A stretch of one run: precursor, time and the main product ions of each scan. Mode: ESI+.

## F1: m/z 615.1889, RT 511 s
| m/z | rel. int. |
|---|---|
| 597.397 | 4 |
| 597.174 | 12 |
| 311.152 | 6 |
| 293.138 | 5 |
| 288.061 | 17 |
| 287.130 | 6 |
| 287.053 | 100 |
| 167.103 | 5 |
| 149.094 | 10 |

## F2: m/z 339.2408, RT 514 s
| m/z | rel. int. |
|---|---|
| 285.221 | 39 |
| 273.221 | 27 |
| 233.188 | 49 |
| 175.111 | 38 |
| 173.134 | 43 |
| 171.119 | 29 |
| 161.132 | 33 |
| 159.116 | 93 |
| 157.102 | 66 |
| 147.118 | 34 |
| 145.102 | 100 |
| 133.102 | 45 |
| 131.085 | 52 |
| 121.104 | 27 |
| 119.087 | 34 |
| 107.085 | 30 |
| 105.068 | 56 |
| 95.085 | 88 |
| 93.071 | 38 |
| 81.070 | 61 |
| 79.054 | 31 |
| 69.069 | 36 |

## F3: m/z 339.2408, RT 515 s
| m/z | rel. int. |
|---|---|
| 285.218 | 30 |
| 233.188 | 44 |
| 215.176 | 31 |
| 185.130 | 35 |
| 175.111 | 31 |
| 173.133 | 42 |
| 159.116 | 71 |
| 157.103 | 53 |
| 147.114 | 40 |
| 147.079 | 35 |
| 145.102 | 100 |
| 143.084 | 37 |
| 133.099 | 43 |
| 131.085 | 49 |
| 121.100 | 59 |
| 119.084 | 50 |
| 109.100 | 39 |
| 107.085 | 34 |
| 105.069 | 51 |
| 95.087 | 54 |
| 93.069 | 42 |
| 81.070 | 59 |

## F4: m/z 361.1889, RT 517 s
| m/z | rel. int. |
|---|---|
| 297.184 | 12 |
| 265.160 | 18 |
| 237.165 | 12 |
| 217.123 | 62 |
| 209.130 | 17 |
| 199.109 | 13 |
| 189.088 | 11 |
| 185.132 | 10 |
| 183.120 | 13 |
| 175.074 | 10 |
| 172.116 | 19 |
| 171.118 | 100 |
| 161.095 | 17 |
| 157.100 | 12 |
| 143.085 | 24 |
| 131.086 | 33 |
| 129.067 | 20 |
| 117.070 | 12 |
| 105.069 | 11 |
| 95.090 | 11 |
| 93.071 | 13 |
| 91.053 | 11 |

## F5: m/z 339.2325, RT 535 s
| m/z | rel. int. |
|---|---|
| 285.218 | 14 |
| 275.199 | 24 |
| 233.187 | 43 |
| 215.177 | 43 |
| 191.104 | 16 |
| 187.152 | 14 |
| 173.132 | 24 |
| 161.131 | 16 |
| 159.116 | 49 |
| 147.118 | 33 |
| 145.101 | 100 |
| 133.102 | 26 |
| 131.086 | 35 |
| 119.085 | 28 |
| 117.067 | 14 |
| 109.100 | 25 |
| 107.087 | 24 |
| 105.073 | 18 |
| 95.085 | 32 |
| 93.070 | 31 |
| 81.069 | 42 |
| 69.068 | 16 |

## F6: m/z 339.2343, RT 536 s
| m/z | rel. int. |
|---|---|
| 285.220 | 19 |
| 275.197 | 17 |
| 233.188 | 38 |
| 215.178 | 52 |
| 173.131 | 27 |
| 171.117 | 20 |
| 161.130 | 17 |
| 159.116 | 62 |
| 157.101 | 22 |
| 147.116 | 34 |
| 145.101 | 100 |
| 133.101 | 45 |
| 131.087 | 22 |
| 121.098 | 22 |
| 119.087 | 25 |
| 109.102 | 20 |
| 107.087 | 21 |
| 105.071 | 26 |
| 95.085 | 36 |
| 93.069 | 29 |
| 85.065 | 29 |
| 81.070 | 39 |

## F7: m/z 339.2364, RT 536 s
| m/z | rel. int. |
|---|---|
| 275.210 | 20 |
| 233.190 | 41 |
| 215.176 | 33 |
| 173.130 | 26 |
| 159.118 | 52 |
| 157.102 | 27 |
| 147.116 | 28 |
| 145.100 | 100 |
| 143.085 | 19 |
| 135.118 | 20 |
| 133.101 | 51 |
| 131.087 | 39 |
| 121.102 | 21 |
| 119.087 | 26 |
| 109.103 | 18 |
| 107.087 | 20 |
| 105.067 | 31 |
| 95.086 | 29 |
| 93.070 | 20 |
| 85.064 | 34 |
| 81.069 | 46 |
| 69.070 | 27 |

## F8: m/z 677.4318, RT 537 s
| m/z | rel. int. |
|---|---|
| 340.239 | 27 |
| 339.246 | 100 |
| 322.219 | 12 |
| 321.207 | 26 |
| 319.210 | 4 |
| 309.094 | 7 |
| 304.231 | 5 |
| 303.227 | 10 |
| 293.210 | 8 |
| 291.240 | 5 |
| 291.099 | 7 |
| 275.203 | 9 |
| 273.203 | 5 |
| 233.183 | 5 |
| 215.175 | 5 |
| 209.152 | 6 |
| 186.153 | 6 |
| 177.052 | 11 |
| 167.087 | 5 |
| 167.053 | 6 |
| 167.028 | 6 |
| 85.063 | 5 |

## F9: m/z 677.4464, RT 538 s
| m/z | rel. int. |
|---|---|
| 343.153 | 8 |
| 341.245 | 5 |
| 340.240 | 23 |
| 339.241 | 100 |
| 322.212 | 16 |
| 321.203 | 31 |
| 309.087 | 8 |
| 303.241 | 5 |
| 303.190 | 9 |
| 299.178 | 5 |
| 293.205 | 9 |
| 291.226 | 6 |
| 291.080 | 16 |
| 275.244 | 6 |
| 275.196 | 7 |
| 233.155 | 6 |
| 215.172 | 5 |
| 177.057 | 13 |
| 167.034 | 15 |
| 97.028 | 11 |

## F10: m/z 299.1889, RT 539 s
| m/z | rel. int. |
|---|---|
| 225.162 | 6 |
| 197.125 | 9 |
| 183.116 | 10 |
| 171.117 | 14 |
| 161.132 | 10 |
| 159.113 | 10 |
| 157.101 | 23 |
| 145.099 | 31 |
| 143.085 | 28 |
| 142.077 | 9 |
| 133.102 | 12 |
| 131.084 | 29 |
| 129.069 | 8 |
| 119.088 | 12 |
| 107.085 | 17 |
| 106.071 | 10 |
| 105.070 | 100 |
| 95.087 | 15 |
| 93.070 | 14 |
| 91.056 | 8 |
| 81.069 | 16 |
| 79.057 | 6 |

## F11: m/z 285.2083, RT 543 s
| m/z | rel. int. |
|---|---|
| 211.146 | 12 |
| 199.146 | 13 |
| 197.133 | 13 |
| 185.132 | 20 |
| 183.116 | 13 |
| 169.100 | 12 |
| 159.116 | 44 |
| 158.101 | 14 |
| 157.099 | 44 |
| 155.088 | 13 |
| 145.103 | 75 |
| 143.086 | 23 |
| 131.085 | 72 |
| 119.084 | 30 |
| 109.099 | 14 |
| 107.084 | 10 |
| 106.077 | 14 |
| 105.070 | 100 |
| 95.089 | 16 |
| 93.068 | 15 |
| 81.069 | 15 |
| 69.070 | 12 |

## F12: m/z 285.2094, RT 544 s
| m/z | rel. int. |
|---|---|
| 211.148 | 13 |
| 185.132 | 13 |
| 183.112 | 9 |
| 171.115 | 16 |
| 159.115 | 33 |
| 158.105 | 9 |
| 157.099 | 36 |
| 146.105 | 11 |
| 145.101 | 100 |
| 143.085 | 21 |
| 142.074 | 8 |
| 133.096 | 9 |
| 131.084 | 48 |
| 129.079 | 8 |
| 119.086 | 18 |
| 109.100 | 10 |
| 107.087 | 10 |
| 105.070 | 92 |
| 95.085 | 22 |
| 81.070 | 22 |
| 79.051 | 8 |
| 69.068 | 8 |

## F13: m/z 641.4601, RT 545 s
| m/z | rel. int. |
|---|---|
| 337.238 | 6 |
| 322.248 | 20 |
| 321.243 | 100 |
| 319.223 | 5 |
| 303.231 | 24 |
| 286.227 | 5 |
| 285.223 | 29 |
| 268.213 | 6 |
| 267.211 | 19 |
| 245.191 | 6 |
| 211.152 | 6 |
| 185.129 | 14 |
| 171.121 | 7 |
| 161.095 | 6 |
| 157.101 | 17 |
| 149.131 | 5 |
| 145.101 | 19 |
| 131.087 | 7 |
| 109.101 | 8 |
| 105.070 | 11 |
| 85.065 | 7 |
| 81.071 | 9 |

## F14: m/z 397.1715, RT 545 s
| m/z | rel. int. |
|---|---|
| 361.168 | 7 |
| 347.138 | 8 |
| 331.201 | 6 |
| 330.139 | 15 |
| 329.138 | 100 |
| 319.159 | 14 |
| 311.129 | 21 |
| 302.148 | 13 |
| 301.146 | 69 |
| 287.126 | 9 |
| 285.127 | 14 |
| 284.140 | 8 |
| 283.170 | 15 |
| 283.133 | 32 |
| 273.150 | 23 |
| 259.136 | 15 |
| 255.136 | 20 |
| 241.121 | 22 |
| 231.123 | 10 |
| 219.146 | 10 |
| 213.126 | 7 |
| 81.069 | 7 |

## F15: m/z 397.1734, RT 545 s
| m/z | rel. int. |
|---|---|
| 361.172 | 10 |
| 333.170 | 8 |
| 330.138 | 26 |
| 329.139 | 100 |
| 311.128 | 27 |
| 303.139 | 8 |
| 302.150 | 22 |
| 301.142 | 95 |
| 287.166 | 10 |
| 287.126 | 15 |
| 285.108 | 9 |
| 283.131 | 45 |
| 273.146 | 49 |
| 265.113 | 13 |
| 259.133 | 14 |
| 255.133 | 29 |
| 243.145 | 7 |
| 241.122 | 29 |
| 231.134 | 10 |
| 219.138 | 19 |
| 213.122 | 14 |
| 159.089 | 8 |

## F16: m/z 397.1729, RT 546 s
| m/z | rel. int. |
|---|---|
| 361.162 | 13 |
| 347.146 | 5 |
| 330.140 | 23 |
| 329.138 | 100 |
| 319.152 | 15 |
| 311.128 | 18 |
| 302.148 | 18 |
| 301.142 | 75 |
| 287.128 | 13 |
| 285.116 | 9 |
| 284.133 | 6 |
| 283.134 | 31 |
| 274.151 | 5 |
| 273.150 | 17 |
| 265.118 | 7 |
| 259.132 | 14 |
| 255.137 | 24 |
| 241.123 | 21 |
| 231.136 | 9 |
| 219.133 | 12 |
| 173.129 | 5 |
| 125.059 | 5 |

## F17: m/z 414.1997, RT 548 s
| m/z | rel. int. |
|---|---|
| 362.169 | 7 |
| 361.162 | 33 |
| 348.153 | 5 |
| 347.144 | 11 |
| 333.166 | 6 |
| 330.145 | 14 |
| 329.288 | 5 |
| 329.139 | 100 |
| 319.207 | 6 |
| 319.166 | 6 |
| 311.127 | 9 |
| 302.144 | 7 |
| 301.140 | 36 |
| 287.135 | 12 |
| 285.106 | 5 |
| 284.138 | 6 |
| 283.133 | 13 |
| 273.147 | 10 |
| 259.135 | 5 |
| 239.108 | 6 |
| 219.135 | 11 |
| 131.103 | 5 |

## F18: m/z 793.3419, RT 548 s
| m/z | rel. int. |
|---|---|
| 399.187 | 5 |
| 398.191 | 20 |
| 397.187 | 54 |
| 381.173 | 4 |
| 380.176 | 22 |
| 379.175 | 100 |
| 362.276 | 5 |
| 362.170 | 27 |
| 361.163 | 97 |
| 347.150 | 18 |
| 329.137 | 13 |

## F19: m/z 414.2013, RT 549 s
| m/z | rel. int. |
|---|---|
| 362.156 | 7 |
| 361.169 | 25 |
| 347.153 | 8 |
| 333.173 | 8 |
| 331.168 | 7 |
| 330.140 | 28 |
| 329.244 | 6 |
| 329.136 | 100 |
| 319.152 | 8 |
| 315.166 | 6 |
| 311.129 | 11 |
| 302.142 | 7 |
| 301.140 | 36 |
| 287.152 | 7 |
| 283.133 | 9 |
| 274.146 | 7 |
| 273.148 | 13 |
| 259.157 | 6 |
| 255.137 | 7 |
| 241.126 | 5 |
| 213.129 | 5 |
| 107.097 | 6 |

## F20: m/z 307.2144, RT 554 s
| m/z | rel. int. |
|---|---|
| 159.079 | 16 |
| 147.079 | 9 |
| 145.061 | 5 |
| 133.099 | 5 |
| 133.062 | 7 |
| 108.051 | 11 |
| 107.048 | 100 |
| 95.087 | 7 |
| 81.069 | 11 |
| 69.070 | 5 |

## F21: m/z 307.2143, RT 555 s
| m/z | rel. int. |
|---|---|
| 159.081 | 8 |
| 147.079 | 9 |
| 145.062 | 9 |
| 133.065 | 12 |
| 121.102 | 5 |
| 108.052 | 9 |
| 107.048 | 100 |
| 95.086 | 13 |
| 81.069 | 7 |

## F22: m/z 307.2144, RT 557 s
| m/z | rel. int. |
|---|---|
| 187.109 | 5 |
| 173.096 | 6 |
| 161.099 | 4 |
| 159.081 | 10 |
| 147.113 | 6 |
| 147.082 | 8 |
| 145.101 | 5 |
| 145.064 | 8 |
| 133.099 | 7 |
| 133.061 | 14 |
| 121.065 | 5 |
| 119.086 | 7 |
| 109.100 | 5 |
| 108.051 | 11 |
| 107.049 | 100 |
| 95.086 | 16 |
| 93.072 | 5 |
| 85.064 | 4 |
| 83.085 | 4 |
| 81.070 | 19 |
| 79.054 | 5 |
| 69.071 | 7 |

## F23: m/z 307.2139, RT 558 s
| m/z | rel. int. |
|---|---|
| 185.132 | 4 |
| 175.140 | 5 |
| 173.131 | 4 |
| 171.118 | 5 |
| 161.097 | 5 |
| 159.119 | 6 |
| 159.077 | 10 |
| 157.099 | 4 |
| 147.081 | 7 |
| 145.099 | 5 |
| 145.068 | 6 |
| 133.099 | 5 |
| 133.063 | 13 |
| 121.064 | 5 |
| 119.086 | 10 |
| 108.050 | 8 |
| 107.050 | 100 |
| 95.086 | 14 |
| 93.074 | 6 |
| 83.084 | 7 |
| 81.069 | 22 |
| 69.069 | 10 |

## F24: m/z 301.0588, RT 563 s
| m/z | rel. int. |
|---|---|
| 287.053 | 24 |
| 286.048 | 100 |
| 243.127 | 5 |
| 229.138 | 6 |
| 217.119 | 6 |
| 171.116 | 22 |
| 168.005 | 6 |
| 157.101 | 12 |
| 132.085 | 8 |
| 131.085 | 8 |
| 119.081 | 11 |
| 109.104 | 17 |
| 105.068 | 14 |
| 95.087 | 10 |
| 94.077 | 7 |
| 93.067 | 15 |
| 79.052 | 7 |

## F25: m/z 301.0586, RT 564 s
| m/z | rel. int. |
|---|---|
| 288.056 | 5 |
| 287.049 | 23 |
| 286.047 | 100 |
| 283.202 | 6 |
| 219.133 | 5 |
| 217.122 | 5 |
| 197.129 | 9 |
| 172.119 | 8 |
| 171.117 | 24 |
| 169.114 | 5 |
| 168.093 | 5 |
| 159.116 | 5 |
| 157.101 | 6 |
| 143.087 | 6 |
| 131.085 | 25 |
| 121.075 | 6 |
| 117.068 | 6 |
| 107.085 | 9 |
| 105.068 | 10 |
| 95.086 | 13 |
| 93.074 | 6 |
| 81.067 | 14 |

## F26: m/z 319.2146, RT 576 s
| m/z | rel. int. |
|---|---|
| 199.145 | 5 |
| 185.127 | 10 |
| 173.131 | 6 |
| 161.129 | 6 |
| 161.096 | 5 |
| 159.113 | 10 |
| 157.100 | 10 |
| 146.105 | 9 |
| 145.098 | 27 |
| 133.099 | 7 |
| 131.084 | 26 |
| 121.100 | 6 |
| 119.084 | 8 |
| 107.086 | 7 |
| 107.049 | 9 |
| 106.076 | 6 |
| 105.069 | 100 |
| 95.085 | 11 |
| 93.070 | 6 |
| 91.056 | 5 |
| 81.067 | 7 |
| 79.057 | 5 |

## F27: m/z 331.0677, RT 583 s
| m/z | rel. int. |
|---|---|
| 317.056 | 18 |
| 316.056 | 100 |
| 301.036 | 5 |
| 271.065 | 5 |
| 237.126 | 6 |
| 199.150 | 7 |
| 189.102 | 5 |
| 168.001 | 10 |
| 147.078 | 6 |
| 131.084 | 20 |
| 121.102 | 8 |
| 121.065 | 6 |
| 119.084 | 5 |
| 119.052 | 5 |
| 117.065 | 16 |
| 109.116 | 5 |
| 107.092 | 5 |
| 105.072 | 15 |
| 93.071 | 8 |
| 91.054 | 13 |
| 81.071 | 9 |
| 81.045 | 6 |

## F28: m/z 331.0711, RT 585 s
| m/z | rel. int. |
|---|---|
| 317.058 | 19 |
| 316.060 | 100 |
| 315.177 | 6 |
| 186.145 | 5 |
| 173.099 | 8 |
| 149.095 | 8 |
| 145.102 | 7 |
| 135.084 | 7 |
| 131.087 | 10 |
| 119.048 | 5 |
| 105.070 | 12 |
| 93.073 | 6 |
| 91.051 | 8 |

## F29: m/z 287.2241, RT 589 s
| m/z | rel. int. |
|---|---|
| 213.163 | 5 |
| 171.116 | 7 |
| 159.115 | 11 |
| 157.101 | 15 |
| 146.106 | 5 |
| 145.101 | 26 |
| 143.086 | 11 |
| 142.079 | 5 |
| 131.084 | 18 |
| 119.088 | 10 |
| 109.100 | 6 |
| 106.073 | 10 |
| 105.070 | 100 |
| 95.085 | 8 |
| 93.073 | 5 |
| 91.052 | 4 |
| 81.069 | 15 |
| 79.055 | 5 |
| 69.070 | 6 |

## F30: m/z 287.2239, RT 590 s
| m/z | rel. int. |
|---|---|
| 269.225 | 5 |
| 185.134 | 4 |
| 171.116 | 5 |
| 159.115 | 18 |
| 158.109 | 5 |
| 157.102 | 15 |
| 145.102 | 35 |
| 143.086 | 18 |
| 131.085 | 18 |
| 121.097 | 6 |
| 119.088 | 5 |
| 109.103 | 5 |
| 107.086 | 4 |
| 106.072 | 16 |
| 105.070 | 100 |
| 95.086 | 13 |
| 93.069 | 5 |
| 83.084 | 5 |
| 81.069 | 11 |
| 79.055 | 5 |
| 69.069 | 7 |
| 67.052 | 6 |

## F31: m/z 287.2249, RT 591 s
| m/z | rel. int. |
|---|---|
| 199.149 | 5 |
| 171.117 | 6 |
| 159.117 | 12 |
| 157.102 | 16 |
| 146.103 | 5 |
| 145.101 | 26 |
| 143.084 | 13 |
| 131.085 | 17 |
| 119.085 | 7 |
| 106.076 | 5 |
| 105.070 | 100 |
| 95.087 | 8 |
| 83.084 | 5 |
| 81.070 | 12 |
| 79.054 | 7 |
| 69.070 | 7 |

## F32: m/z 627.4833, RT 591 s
| m/z | rel. int. |
|---|---|
| 611.516 | 9 |
| 610.492 | 37 |
| 609.486 | 68 |
| 598.483 | 10 |
| 597.487 | 21 |
| 592.481 | 16 |
| 591.470 | 21 |
| 579.470 | 14 |
| 573.471 | 10 |
| 321.236 | 11 |
| 319.264 | 14 |
| 302.256 | 19 |
| 301.251 | 100 |
| 289.252 | 40 |
| 287.238 | 16 |
| 283.243 | 14 |
| 271.239 | 8 |
| 269.222 | 13 |
| 201.162 | 8 |
| 173.132 | 11 |
| 159.115 | 17 |
| 85.067 | 9 |

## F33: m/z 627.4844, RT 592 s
| m/z | rel. int. |
|---|---|
| 610.491 | 32 |
| 609.488 | 61 |
| 597.497 | 14 |
| 592.467 | 12 |
| 591.476 | 21 |
| 579.475 | 13 |
| 573.467 | 12 |
| 321.248 | 11 |
| 319.261 | 15 |
| 302.253 | 27 |
| 301.252 | 100 |
| 290.257 | 12 |
| 289.253 | 39 |
| 287.236 | 15 |
| 283.243 | 18 |
| 271.242 | 9 |
| 269.223 | 18 |
| 199.150 | 11 |
| 161.131 | 11 |
| 159.120 | 14 |
| 105.070 | 9 |
| 81.069 | 10 |

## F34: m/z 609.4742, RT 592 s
| m/z | rel. int. |
|---|---|
| 322.246 | 26 |
| 321.245 | 60 |
| 305.243 | 26 |
| 303.234 | 70 |
| 290.254 | 36 |
| 289.253 | 100 |
| 287.242 | 59 |
| 285.223 | 64 |
| 269.226 | 82 |
| 267.211 | 31 |
| 213.165 | 30 |
| 199.147 | 25 |
| 185.133 | 25 |
| 161.130 | 26 |
| 159.117 | 50 |
| 157.098 | 24 |
| 147.116 | 74 |
| 145.102 | 91 |
| 133.100 | 32 |
| 131.085 | 29 |
| 119.085 | 26 |
| 105.071 | 53 |

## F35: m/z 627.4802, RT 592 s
| m/z | rel. int. |
|---|---|
| 610.490 | 26 |
| 609.486 | 67 |
| 597.498 | 20 |
| 592.482 | 14 |
| 591.472 | 23 |
| 579.479 | 14 |
| 573.469 | 11 |
| 561.465 | 14 |
| 321.243 | 9 |
| 319.264 | 20 |
| 302.255 | 22 |
| 301.253 | 100 |
| 290.257 | 13 |
| 289.251 | 47 |
| 287.237 | 14 |
| 285.214 | 8 |
| 283.243 | 13 |
| 271.241 | 13 |
| 269.223 | 11 |
| 159.115 | 13 |
| 145.099 | 9 |
| 111.117 | 9 |

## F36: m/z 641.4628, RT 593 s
| m/z | rel. int. |
|---|---|
| 337.240 | 29 |
| 320.235 | 12 |
| 319.224 | 50 |
| 305.247 | 27 |
| 301.222 | 19 |
| 288.239 | 17 |
| 287.236 | 72 |
| 273.221 | 12 |
| 270.235 | 22 |
| 269.225 | 100 |
| 213.163 | 29 |
| 199.153 | 14 |
| 185.133 | 23 |
| 173.130 | 12 |
| 171.115 | 14 |
| 159.116 | 14 |
| 157.098 | 22 |
| 151.146 | 15 |
| 145.102 | 43 |
| 131.086 | 18 |
| 105.070 | 30 |
| 95.086 | 18 |

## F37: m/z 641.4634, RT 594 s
| m/z | rel. int. |
|---|---|
| 337.239 | 31 |
| 320.238 | 9 |
| 319.224 | 61 |
| 305.247 | 36 |
| 301.214 | 20 |
| 288.247 | 15 |
| 287.237 | 65 |
| 273.216 | 10 |
| 270.230 | 14 |
| 269.226 | 100 |
| 213.163 | 26 |
| 199.148 | 19 |
| 185.133 | 28 |
| 171.115 | 21 |
| 159.120 | 9 |
| 157.101 | 22 |
| 151.144 | 9 |
| 145.102 | 30 |
| 143.085 | 15 |
| 131.084 | 19 |
| 119.084 | 12 |
| 105.069 | 27 |

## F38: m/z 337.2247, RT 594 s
| m/z | rel. int. |
|---|---|
| 319.230 | 100 |
| 301.213 | 77 |
| 273.223 | 93 |
| 255.211 | 95 |
| 217.125 | 46 |
| 199.146 | 71 |
| 189.092 | 41 |
| 185.133 | 69 |
| 173.132 | 39 |
| 171.121 | 35 |
| 145.100 | 89 |
| 135.043 | 41 |
| 133.100 | 44 |
| 131.085 | 81 |
| 119.085 | 45 |
| 109.102 | 50 |
| 107.086 | 36 |
| 105.070 | 47 |
| 95.086 | 68 |
| 91.053 | 43 |
| 85.064 | 43 |
| 81.070 | 62 |

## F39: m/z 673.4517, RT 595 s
| m/z | rel. int. |
|---|---|
| 338.241 | 11 |
| 337.237 | 52 |
| 320.229 | 19 |
| 319.226 | 100 |
| 302.219 | 4 |
| 301.215 | 25 |
| 283.204 | 5 |
| 273.222 | 7 |

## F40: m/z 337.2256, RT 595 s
| m/z | rel. int. |
|---|---|
| 320.229 | 26 |
| 319.226 | 100 |
| 301.215 | 51 |
| 283.205 | 25 |
| 273.221 | 62 |
| 255.209 | 86 |
| 217.125 | 26 |
| 199.146 | 42 |
| 185.133 | 28 |
| 175.074 | 28 |
| 173.131 | 33 |
| 157.101 | 32 |
| 145.102 | 56 |
| 143.083 | 28 |
| 133.100 | 28 |
| 131.085 | 51 |
| 119.084 | 27 |
| 109.101 | 33 |
| 105.070 | 31 |
| 95.086 | 40 |
| 93.069 | 25 |
| 81.068 | 53 |

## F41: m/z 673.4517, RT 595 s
| m/z | rel. int. |
|---|---|
| 338.241 | 12 |
| 337.237 | 54 |
| 320.229 | 21 |
| 319.227 | 100 |
| 301.215 | 22 |
| 283.204 | 7 |
| 273.221 | 7 |

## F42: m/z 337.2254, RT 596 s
| m/z | rel. int. |
|---|---|
| 320.230 | 33 |
| 319.226 | 100 |
| 301.216 | 46 |
| 283.203 | 32 |
| 273.222 | 76 |
| 255.209 | 100 |
| 199.146 | 51 |
| 185.129 | 44 |
| 175.076 | 32 |
| 171.119 | 34 |
| 157.101 | 41 |
| 147.117 | 31 |
| 145.100 | 70 |
| 143.085 | 35 |
| 133.101 | 37 |
| 131.085 | 54 |
| 119.084 | 35 |
| 107.085 | 31 |
| 105.069 | 35 |
| 95.086 | 36 |
| 93.071 | 32 |
| 81.069 | 50 |

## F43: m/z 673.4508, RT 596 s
| m/z | rel. int. |
|---|---|
| 338.241 | 13 |
| 337.235 | 63 |
| 320.230 | 21 |
| 319.226 | 100 |
| 302.222 | 5 |
| 301.215 | 25 |
| 283.203 | 6 |
| 273.220 | 12 |

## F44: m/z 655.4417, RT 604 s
| m/z | rel. int. |
|---|---|
| 637.434 | 22 |
| 620.432 | 11 |
| 619.432 | 15 |
| 601.421 | 10 |
| 591.448 | 8 |
| 573.412 | 7 |
| 320.239 | 9 |
| 319.222 | 16 |
| 317.211 | 9 |
| 302.220 | 12 |
| 301.217 | 41 |
| 299.193 | 9 |
| 287.235 | 11 |
| 283.204 | 10 |
| 274.231 | 7 |
| 273.223 | 42 |
| 255.207 | 8 |
| 217.125 | 8 |
| 189.961 | 11 |
| 145.104 | 9 |
| 128.112 | 9 |
| 127.111 | 100 |

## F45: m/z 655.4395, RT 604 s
| m/z | rel. int. |
|---|---|
| 638.445 | 12 |
| 637.437 | 20 |
| 620.439 | 7 |
| 619.443 | 17 |
| 609.442 | 6 |
| 601.424 | 13 |
| 591.445 | 7 |
| 573.430 | 8 |
| 319.226 | 23 |
| 315.229 | 10 |
| 302.220 | 13 |
| 301.214 | 59 |
| 299.200 | 14 |
| 287.240 | 9 |
| 283.208 | 12 |
| 274.230 | 8 |
| 273.219 | 54 |
| 255.210 | 10 |
| 145.099 | 9 |
| 128.115 | 7 |
| 127.112 | 100 |
| 109.100 | 7 |

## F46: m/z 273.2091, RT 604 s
| m/z | rel. int. |
|---|---|
| 245.188 | 6 |
| 187.104 | 5 |
| 157.102 | 9 |
| 145.102 | 14 |
| 132.088 | 8 |
| 131.089 | 9 |
| 119.084 | 9 |
| 106.071 | 10 |
| 105.071 | 100 |
| 85.071 | 14 |
| 81.072 | 5 |

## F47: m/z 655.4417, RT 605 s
| m/z | rel. int. |
|---|---|
| 638.447 | 18 |
| 637.447 | 32 |
| 620.414 | 11 |
| 619.433 | 26 |
| 601.422 | 17 |
| 591.437 | 12 |
| 573.423 | 17 |
| 323.231 | 12 |
| 319.223 | 17 |
| 302.212 | 22 |
| 301.216 | 79 |
| 299.200 | 13 |
| 287.238 | 15 |
| 283.209 | 20 |
| 274.224 | 17 |
| 273.221 | 60 |
| 269.226 | 14 |
| 145.102 | 10 |
| 128.114 | 12 |
| 127.112 | 100 |
| 109.100 | 20 |
| 99.081 | 11 |

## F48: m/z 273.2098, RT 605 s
| m/z | rel. int. |
|---|---|
| 215.123 | 5 |
| 175.147 | 6 |
| 159.115 | 6 |
| 157.099 | 5 |
| 145.100 | 17 |
| 143.087 | 10 |
| 131.084 | 14 |
| 119.084 | 7 |
| 106.072 | 10 |
| 105.070 | 100 |
| 80.057 | 5 |
| 69.068 | 8 |

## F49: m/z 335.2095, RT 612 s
| m/z | rel. int. |
|---|---|
| 299.204 | 8 |
| 201.127 | 9 |
| 199.144 | 10 |
| 185.144 | 8 |
| 173.093 | 12 |
| 161.125 | 8 |
| 161.094 | 20 |
| 159.116 | 8 |
| 147.077 | 14 |
| 135.082 | 17 |
| 133.066 | 7 |
| 131.088 | 11 |
| 123.123 | 9 |
| 122.072 | 10 |
| 121.065 | 100 |
| 119.080 | 11 |
| 109.065 | 11 |
| 107.087 | 7 |
| 105.068 | 9 |
| 95.085 | 21 |
| 93.070 | 7 |
| 81.071 | 8 |

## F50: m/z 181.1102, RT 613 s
| m/z | rel. int. |
|---|---|
| 163.113 | 25 |
| 157.092 | 8 |
| 145.101 | 12 |
| 139.071 | 11 |
| 135.116 | 65 |
| 121.102 | 47 |
| 121.064 | 25 |
| 120.094 | 9 |
| 119.137 | 8 |
| 119.086 | 21 |
| 109.103 | 9 |
| 107.085 | 100 |
| 105.071 | 30 |
| 95.085 | 48 |
| 94.073 | 7 |
| 93.070 | 88 |
| 91.054 | 33 |
| 81.070 | 28 |
| 79.054 | 43 |
| 77.039 | 27 |
| 69.070 | 22 |
| 67.053 | 11 |

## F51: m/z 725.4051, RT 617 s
| m/z | rel. int. |
|---|---|
| 364.226 | 17 |
| 363.214 | 48 |
| 350.206 | 9 |
| 349.195 | 14 |
| 346.210 | 4 |
| 345.202 | 28 |
| 333.194 | 5 |
| 332.190 | 25 |
| 331.191 | 100 |
| 317.209 | 5 |
| 305.240 | 4 |
| 295.164 | 4 |
| 285.176 | 9 |
| 257.194 | 4 |

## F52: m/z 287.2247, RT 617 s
| m/z | rel. int. |
|---|---|
| 213.152 | 7 |
| 171.118 | 12 |
| 159.118 | 21 |
| 157.101 | 21 |
| 147.117 | 7 |
| 145.100 | 28 |
| 143.083 | 12 |
| 133.108 | 6 |
| 131.088 | 17 |
| 121.100 | 12 |
| 119.086 | 9 |
| 109.101 | 12 |
| 107.084 | 11 |
| 106.077 | 6 |
| 105.070 | 100 |
| 95.088 | 14 |
| 93.067 | 8 |
| 91.055 | 6 |
| 81.070 | 20 |
| 79.053 | 13 |
| 69.071 | 7 |
| 67.055 | 7 |

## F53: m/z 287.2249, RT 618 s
| m/z | rel. int. |
|---|---|
| 269.226 | 8 |
| 213.165 | 6 |
| 199.147 | 10 |
| 173.131 | 7 |
| 171.118 | 7 |
| 159.117 | 17 |
| 157.100 | 17 |
| 147.118 | 10 |
| 146.107 | 8 |
| 145.101 | 43 |
| 143.085 | 15 |
| 133.101 | 6 |
| 131.087 | 20 |
| 119.085 | 15 |
| 109.102 | 9 |
| 106.073 | 11 |
| 105.070 | 100 |
| 95.086 | 14 |
| 93.069 | 10 |
| 81.071 | 15 |
| 79.053 | 6 |
| 69.069 | 7 |

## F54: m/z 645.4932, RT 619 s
| m/z | rel. int. |
|---|---|
| 609.489 | 8 |
| 591.477 | 6 |
| 306.251 | 9 |
| 305.246 | 45 |
| 288.240 | 18 |
| 287.237 | 85 |
| 270.230 | 20 |
| 269.226 | 100 |
| 213.163 | 21 |
| 199.148 | 17 |
| 185.134 | 16 |
| 177.161 | 6 |
| 173.132 | 6 |
| 159.117 | 11 |
| 157.100 | 13 |
| 151.148 | 7 |
| 145.102 | 30 |
| 131.085 | 11 |
| 119.084 | 9 |
| 105.070 | 20 |
| 95.085 | 7 |
| 81.070 | 6 |

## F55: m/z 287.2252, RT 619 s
| m/z | rel. int. |
|---|---|
| 213.161 | 5 |
| 171.119 | 7 |
| 161.131 | 5 |
| 159.116 | 19 |
| 157.101 | 17 |
| 147.118 | 7 |
| 145.102 | 29 |
| 143.084 | 13 |
| 133.103 | 5 |
| 131.086 | 20 |
| 121.101 | 7 |
| 119.084 | 9 |
| 109.100 | 13 |
| 107.085 | 10 |
| 106.075 | 7 |
| 105.069 | 100 |
| 95.086 | 16 |
| 93.072 | 7 |
| 83.086 | 6 |
| 81.069 | 15 |
| 79.055 | 5 |
| 69.069 | 7 |

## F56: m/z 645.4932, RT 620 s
| m/z | rel. int. |
|---|---|
| 609.483 | 8 |
| 306.251 | 8 |
| 305.246 | 48 |
| 288.240 | 17 |
| 287.237 | 86 |
| 270.230 | 22 |
| 269.226 | 100 |
| 213.164 | 19 |
| 199.149 | 14 |
| 187.148 | 6 |
| 185.131 | 17 |
| 173.133 | 7 |
| 171.117 | 6 |
| 159.117 | 11 |
| 157.102 | 12 |
| 151.148 | 7 |
| 145.101 | 30 |
| 131.085 | 11 |
| 119.084 | 7 |
| 105.070 | 19 |
| 95.086 | 7 |
| 81.069 | 6 |

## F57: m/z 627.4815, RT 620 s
| m/z | rel. int. |
|---|---|
| 610.485 | 21 |
| 609.480 | 26 |
| 591.481 | 19 |
| 323.260 | 16 |
| 305.244 | 36 |
| 288.246 | 11 |
| 287.235 | 73 |
| 270.229 | 18 |
| 269.225 | 100 |
| 213.164 | 25 |
| 199.146 | 16 |
| 185.131 | 22 |
| 159.114 | 14 |
| 151.146 | 17 |
| 145.102 | 41 |
| 133.101 | 11 |
| 131.083 | 13 |
| 121.101 | 12 |
| 119.086 | 11 |
| 105.070 | 31 |
| 95.087 | 15 |
| 81.070 | 14 |

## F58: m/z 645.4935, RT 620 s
| m/z | rel. int. |
|---|---|
| 609.487 | 9 |
| 591.474 | 6 |
| 306.250 | 8 |
| 305.248 | 46 |
| 288.240 | 16 |
| 287.236 | 85 |
| 270.229 | 20 |
| 269.226 | 100 |
| 213.163 | 21 |
| 199.147 | 16 |
| 187.148 | 6 |
| 185.132 | 17 |
| 173.133 | 6 |
| 171.117 | 6 |
| 159.117 | 11 |
| 157.101 | 15 |
| 151.148 | 6 |
| 145.101 | 28 |
| 131.086 | 10 |
| 119.085 | 6 |
| 105.070 | 20 |
| 95.086 | 7 |

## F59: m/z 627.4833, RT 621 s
| m/z | rel. int. |
|---|---|
| 610.492 | 17 |
| 609.482 | 42 |
| 592.479 | 18 |
| 591.472 | 31 |
| 305.250 | 33 |
| 288.241 | 24 |
| 287.235 | 100 |
| 275.232 | 14 |
| 270.231 | 26 |
| 269.225 | 90 |
| 213.165 | 35 |
| 199.146 | 23 |
| 185.132 | 28 |
| 171.116 | 17 |
| 159.115 | 28 |
| 157.100 | 22 |
| 145.101 | 56 |
| 131.083 | 20 |
| 109.098 | 15 |
| 105.069 | 48 |
| 95.086 | 25 |
| 81.069 | 20 |

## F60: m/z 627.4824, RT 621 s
| m/z | rel. int. |
|---|---|
| 627.486 | 21 |
| 610.495 | 17 |
| 609.485 | 39 |
| 591.472 | 22 |
| 573.456 | 11 |
| 323.257 | 11 |
| 305.248 | 27 |
| 288.237 | 18 |
| 287.236 | 74 |
| 270.228 | 22 |
| 269.225 | 100 |
| 213.163 | 24 |
| 199.146 | 23 |
| 185.134 | 22 |
| 159.117 | 26 |
| 157.100 | 18 |
| 145.102 | 34 |
| 131.087 | 20 |
| 119.084 | 12 |
| 105.071 | 23 |
| 95.086 | 16 |
| 81.070 | 18 |

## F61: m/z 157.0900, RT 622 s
| m/z | rel. int. |
|---|---|
| 144.094 | 9 |
| 143.082 | 12 |
| 142.076 | 100 |
| 141.070 | 67 |
| 131.083 | 5 |
| 130.077 | 10 |
| 129.069 | 24 |
| 128.063 | 7 |
| 119.085 | 7 |
| 117.071 | 9 |
| 116.066 | 5 |
| 115.054 | 17 |
| 105.071 | 16 |
| 103.051 | 5 |
| 91.056 | 7 |

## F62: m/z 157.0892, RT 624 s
| m/z | rel. int. |
|---|---|
| 144.093 | 6 |
| 143.080 | 9 |
| 142.077 | 100 |
| 141.161 | 5 |
| 141.072 | 50 |
| 131.085 | 13 |
| 130.087 | 9 |
| 129.067 | 29 |
| 128.061 | 13 |
| 119.086 | 5 |
| 117.070 | 16 |
| 115.051 | 15 |
| 105.070 | 12 |
| 91.056 | 15 |

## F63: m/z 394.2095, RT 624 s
| m/z | rel. int. |
|---|---|
| 359.180 | 10 |
| 328.152 | 19 |
| 327.161 | 34 |
| 291.144 | 10 |
| 283.166 | 10 |
| 282.161 | 9 |
| 281.151 | 39 |
| 253.161 | 17 |
| 235.147 | 9 |
| 234.122 | 15 |
| 233.117 | 100 |
| 215.106 | 23 |
| 205.089 | 13 |
| 188.113 | 11 |
| 187.114 | 61 |
| 169.102 | 9 |
| 163.080 | 10 |
| 159.117 | 32 |
| 143.086 | 8 |
| 131.087 | 17 |
| 117.072 | 12 |
| 105.070 | 9 |

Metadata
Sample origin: Eremophila incisa
MS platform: micrOTOF-Q II
Preparation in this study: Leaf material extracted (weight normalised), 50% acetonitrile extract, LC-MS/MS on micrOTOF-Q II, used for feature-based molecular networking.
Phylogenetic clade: h12
Material: leaf extract
Setting: eremean
Data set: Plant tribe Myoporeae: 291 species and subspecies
